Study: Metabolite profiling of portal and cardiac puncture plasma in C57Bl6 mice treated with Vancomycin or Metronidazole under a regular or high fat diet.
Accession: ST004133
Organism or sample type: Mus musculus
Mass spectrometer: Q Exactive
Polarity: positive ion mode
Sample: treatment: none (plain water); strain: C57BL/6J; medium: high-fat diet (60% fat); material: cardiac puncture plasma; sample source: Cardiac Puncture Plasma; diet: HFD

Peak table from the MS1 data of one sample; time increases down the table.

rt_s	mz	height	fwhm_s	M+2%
113	365.343	2.1e5	3	-
113	219.100	1.9e5	2	-
113	505.297	1.8e5	2	-
113	366.173	1.7e5	2	-
114	225.111	1.5e6	5	-
114	113.059	1.4e6	4	-
114	155.106	1.4e6	7	-
114	267.118	1.0e6	2	-
114	239.126	9.5e5	9	-
114	249.204	7.8e5	2	-
114	387.199	7.4e5	3	-
114	473.272	6.7e5	2	-
114	352.318	6.7e5	2	-
114	256.116	6.3e5	3	-
114	220.059	5.9e5	2	-
114	71.794	5.6e5	2	-
114	536.339	4.5e5	2	-
114	427.229	4.4e5	3	-
114	333.188	4.3e5	3	-
114	301.162	4.3e5	5	-
114	71.085	3.9e5	2	-
114	415.266	3.8e5	3	-
114	356.130	3.5e5	4	-
114	205.121	3.0e5	3	-
114	295.012	2.9e5	2	-
114	207.100	2.3e5	5	-
114	469.275	2.2e5	2	-
114	197.080	2.2e5	2	-
114	142.057	2.1e5	3	-
114	272.148	1.8e5	2	-
114	329.147	1.7e5	2	-
114	158.153	1.3e6	2	-
114	137.095	9.8e5	9	-
114	219.121	8.2e5	3	-
114	260.148	6.2e5	3	-
114	243.194	5.9e5	5	-
114	121.064	4.9e5	3	-
114	440.309	4.7e5	2	-
114	343.149	3.8e5	2	-
114	399.198	3.6e5	2	-
114	431.203	3.3e5	1	-
114	235.131	3.3e5	6	-
114	376.209	2.6e5	1	-
114	331.126	2.0e5	3	-
114	448.251	2.0e5	2	-
114	285.167	2.7e6	3	-
114	336.308	1.6e6	2	-
114	358.145	1.2e6	3	-
114	100.075	6.6e5	3	-
114	445.240	6.0e5	4	-
114	258.205	5.2e5	4	-
114	303.178	5.0e5	4	-
114	405.209	3.5e5	1	-
114	448.230	3.0e5	2	-
114	344.277	2.6e5	2	-
114	294.225	2.4e5	2	-
114	385.182	2.1e5	6	-
114	318.225	2.6e6	2	-
114	232.153	2.1e6	2	-
114	209.077	2.1e6	2	-
114	295.149	1.4e6	2	-
114	361.173	1.3e6	3	-
114	319.282	1.0e6	2	-
114	118.064	9.4e5	5	-
114	261.204	7.3e5	3	-
114	401.250	7.1e5	2	-
114	459.256	6.0e5	5	-
114	413.214	5.2e5	3	-
114	228.121	5.2e5	5	-
114	181.085	5.1e5	5	-
114	251.162	4.9e5	4	-
114	347.203	4.6e5	4	-
114	393.162	4.1e5	1	-
114	274.164	3.7e5	6	-
114	419.261	3.5e5	2	-
114	127.111	3.3e5	2	-
114	455.260	2.8e5	3	-
114	371.121	2.7e5	1	-
115	237.147	1.2e6	2	-
115	81.069	1.1e6	3	-
115	376.303	1.0e6	2	-
115	431.224	5.5e5	3	-
115	346.165	5.4e5	2	-
115	387.235	5.1e5	3	-
115	631.271	3.2e5	1	-
115	345.224	2.9e5	2	-
115	93.069	2.6e5	2	-
115	403.193	2.5e5	5	-
115	200.091	2.3e5	3	-
115	95.085	2.2e6	2	-
115	105.069	1.3e6	3	-
115	125.059	1.0e6	2	-
115	133.064	7.3e5	2	-
115	359.203	7.1e5	3	-
115	79.054	6.0e5	2	-
115	441.245	5.3e5	5	-
115	211.095	4.0e5	6	-
115	297.204	4.0e5	3	-
115	210.111	3.9e5	2	-
115	345.188	3.6e5	3	-
